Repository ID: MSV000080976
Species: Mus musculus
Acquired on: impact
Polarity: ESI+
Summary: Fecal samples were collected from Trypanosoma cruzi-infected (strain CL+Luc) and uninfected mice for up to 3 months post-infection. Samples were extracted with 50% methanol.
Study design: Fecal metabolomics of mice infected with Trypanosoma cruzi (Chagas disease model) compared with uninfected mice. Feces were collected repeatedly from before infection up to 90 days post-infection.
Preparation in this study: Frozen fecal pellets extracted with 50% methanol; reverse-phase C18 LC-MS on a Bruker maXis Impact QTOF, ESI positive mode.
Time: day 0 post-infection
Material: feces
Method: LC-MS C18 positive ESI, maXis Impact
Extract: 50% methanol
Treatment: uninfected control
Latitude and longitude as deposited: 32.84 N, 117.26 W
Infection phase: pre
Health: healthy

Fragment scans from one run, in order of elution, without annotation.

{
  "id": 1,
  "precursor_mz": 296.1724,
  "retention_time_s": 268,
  "mz": [110.065,124.080,125.086,126.095,136.079,164.075,181.985,199.994,211.127,212.131,225.144,283.148,285.162,286.168],
  "h": [56,100,53,24,42,40,24,32,55,24,24,32,98,25]
}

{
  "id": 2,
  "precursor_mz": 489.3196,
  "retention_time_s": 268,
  "mz": [86.102,87.104,116.075,120.085,121.089,199.185,229.158,230.161,233.168,234.171,261.163,262.166,374.244,419.224],
  "h": [29,2,23,54,6,3,21,3,100,22,59,10,2,2]
}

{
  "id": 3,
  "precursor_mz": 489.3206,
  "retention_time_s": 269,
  "mz": [86.102,87.105,116.075,117.078,120.085,121.089,229.158,230.163,233.168,234.171,261.163,262.166,374.249,419.224],
  "h": [33,3,31,2,62,8,18,2,100,16,43,8,3,2]
}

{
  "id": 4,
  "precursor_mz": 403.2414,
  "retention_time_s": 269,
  "mz": [120.085,273.169,331.212,332.214,333.219],
  "h": [1,2,100,14,2]
}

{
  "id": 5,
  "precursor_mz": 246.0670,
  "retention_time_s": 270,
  "mz": [115.058,160.081,166.069,167.078,182.065,194.063,195.074,200.058,204.053,212.074,216.056,228.051,229.053,246.065],
  "h": [4,7,9,5,18,10,4,5,5,5,4,100,12,4]
}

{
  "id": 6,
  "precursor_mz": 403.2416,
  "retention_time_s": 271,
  "mz": [273.169,331.212,332.215,333.217],
  "h": [1,100,16,2]
}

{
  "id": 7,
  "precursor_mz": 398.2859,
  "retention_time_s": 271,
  "mz": [85.034,103.081,107.091,120.086,121.105,131.075,132.079,133.106,145.106,147.120,189.116,331.212,396.247,396.278],
  "h": [11,18,7,9,9,100,9,8,7,12,8,96,13,14]
}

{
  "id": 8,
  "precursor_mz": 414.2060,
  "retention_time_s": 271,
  "mz": [109.107,110.075,123.122,126.024,151.079,152.082,177.095,191.112,264.128,273.167,345.189,346.199,411.233,412.246],
  "h": [7,6,8,10,100,18,10,14,8,14,51,6,9,8]
}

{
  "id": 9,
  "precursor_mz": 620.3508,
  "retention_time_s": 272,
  "mz": [148.008,206.121,277.194,373.179,454.271,464.220,465.226,466.234,467.241,468.250,484.249,502.263,520.269,591.320],
  "h": [22,29,23,83,23,33,34,100,48,30,22,24,30,31]
}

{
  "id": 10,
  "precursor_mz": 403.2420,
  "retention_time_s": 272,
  "mz": [273.170,331.085,331.212,332.215,333.218],
  "h": [2,2,100,17,2]
}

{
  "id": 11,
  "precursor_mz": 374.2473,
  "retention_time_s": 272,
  "mz": [81.075,95.091,107.091,109.106,121.105,123.121,133.105,135.121,147.121,161.137,261.224,279.235,295.211,313.223],
  "h": [71,100,39,85,58,38,45,52,44,34,46,63,44,52]
}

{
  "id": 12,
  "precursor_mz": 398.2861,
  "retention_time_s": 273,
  "mz": [93.077,103.080,107.090,117.096,121.070,131.075,132.076,149.137,331.212,337.085,379.244,396.221,396.248,396.277],
  "h": [6,26,6,6,6,90,4,4,100,5,6,4,5,4]
}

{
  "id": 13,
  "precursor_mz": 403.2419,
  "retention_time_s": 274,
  "mz": [273.169,331.087,331.212,332.215,333.217],
  "h": [2,1,100,18,2]
}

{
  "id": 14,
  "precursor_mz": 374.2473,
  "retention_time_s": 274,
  "mz": [81.075,93.076,95.091,107.091,109.106,121.106,123.121,133.105,135.121,147.122,161.136,261.224,279.235,313.221],
  "h": [94,40,97,50,100,56,40,39,52,53,42,56,55,58]
}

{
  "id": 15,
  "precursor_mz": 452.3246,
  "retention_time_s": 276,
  "mz": [107.089,110.076,137.066,156.081,159.121,177.057,213.169,253.197,271.208,395.298,397.311,406.310,407.307,450.297],
  "h": [15,100,16,98,15,34,17,31,20,24,19,65,21,22]
}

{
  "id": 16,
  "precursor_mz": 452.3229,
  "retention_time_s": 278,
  "mz": [110.076,133.105,145.105,156.081,159.120,177.059,253.198,271.208,377.243,397.309,406.310,407.313,415.322,450.298],
  "h": [68,21,22,100,20,23,32,23,17,25,44,18,20,22]
}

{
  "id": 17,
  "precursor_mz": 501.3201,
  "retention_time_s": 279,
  "mz": [86.102,98.101,116.075,126.026,132.085,134.101,217.173,229.158,245.169,246.171,273.163,274.166,337.256,462.265],
  "h": [9,32,18,10,13,20,47,9,100,22,47,9,10,14]
}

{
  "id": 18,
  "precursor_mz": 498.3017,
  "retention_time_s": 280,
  "mz": [126.026,159.121,161.136,201.167,208.067,227.146,245.166,319.245,337.254,339.270,462.268,463.272,464.284,465.288],
  "h": [100,24,26,33,55,29,25,26,54,39,64,20,87,22]
}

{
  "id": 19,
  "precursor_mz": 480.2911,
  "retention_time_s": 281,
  "mz": [126.027,156.081,159.122,201.168,208.067,227.145,331.169,337.255,339.270,355.131,358.155,359.161,462.269,464.280],
  "h": [100,50,42,43,64,28,29,65,48,29,65,85,62,62]
}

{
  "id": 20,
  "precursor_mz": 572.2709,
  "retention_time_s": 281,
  "mz": [337.256,355.264,462.268,473.325,474.326,516.187,517.187,534.196,536.245,552.211,553.212,554.246,555.252,570.222],
  "h": [23,48,20,97,29,93,35,66,22,46,24,100,42,58]
}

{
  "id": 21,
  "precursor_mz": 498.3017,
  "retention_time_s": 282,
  "mz": [126.026,159.121,161.136,199.152,201.167,208.067,213.167,227.147,319.243,337.255,339.270,462.269,463.270,464.285],
  "h": [100,28,22,24,27,46,23,31,27,55,45,76,22,84]
}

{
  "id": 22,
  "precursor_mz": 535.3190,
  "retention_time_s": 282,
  "mz": [126.026,148.008,249.188,337.254,409.309,410.292,411.294,413.268,462.269,463.273,480.279,484.250,502.262,520.266],
  "h": [42,59,36,45,18,100,23,18,100,30,16,33,20,17]
}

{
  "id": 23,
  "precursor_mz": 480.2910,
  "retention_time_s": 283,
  "mz": [110.076,126.027,147.121,156.081,159.122,161.136,201.167,208.066,331.168,337.254,358.155,359.162,462.266,464.287],
  "h": [26,92,32,26,31,27,38,53,41,38,86,100,42,44]
}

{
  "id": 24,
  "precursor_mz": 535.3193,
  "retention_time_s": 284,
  "mz": [126.026,148.008,249.188,337.255,395.260,410.292,411.296,413.269,462.269,463.281,480.278,484.250,502.259,520.271],
  "h": [41,67,31,62,17,64,21,25,100,47,18,41,22,18]
}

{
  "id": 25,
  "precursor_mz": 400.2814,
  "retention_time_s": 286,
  "mz": [85.034,109.105,119.089,121.107,123.084,133.107,137.101,144.105,161.136,175.153,185.136,203.145,221.156,331.212],
  "h": [100,27,28,20,19,21,35,36,29,64,43,44,84,27]
}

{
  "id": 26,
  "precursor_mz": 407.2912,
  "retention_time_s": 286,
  "mz": [145.105,147.121,185.136,197.135,199.150,213.168,227.146,245.158,307.243,325.255,335.239,353.249,354.255,371.259],
  "h": [33,32,28,28,39,74,30,33,30,65,34,100,28,56]
}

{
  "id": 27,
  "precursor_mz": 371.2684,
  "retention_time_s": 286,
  "mz": [107.090,121.106,147.120,149.101,157.104,159.120,161.136,173.137,199.153,216.198,257.106,259.174,353.251,355.266],
  "h": [60,87,54,55,62,96,68,71,61,83,52,61,100,53]
}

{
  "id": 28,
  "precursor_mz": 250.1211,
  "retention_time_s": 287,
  "mz": [107.041,109.057,134.050,135.052,140.032,150.004,152.060,165.027,167.032,182.053,183.055,184.051,194.053,250.117],
  "h": [3,2,41,3,3,2,6,12,4,100,6,2,6,3]
}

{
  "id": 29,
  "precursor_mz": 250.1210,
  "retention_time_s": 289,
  "mz": [91.060,109.056,119.089,134.050,140.032,145.107,150.004,152.061,165.028,167.025,182.053,183.057,194.053],
  "h": [4,3,3,36,3,3,3,6,15,4,100,4,12]
}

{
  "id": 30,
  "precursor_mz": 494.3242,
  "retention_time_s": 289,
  "mz": [126.026,136.080,161.064,245.156,258.188,287.167,312.199,313.186,330.210,331.084,337.257,367.129,376.213,462.269],
  "h": [25,19,20,19,23,28,100,34,48,33,18,18,22,24]
}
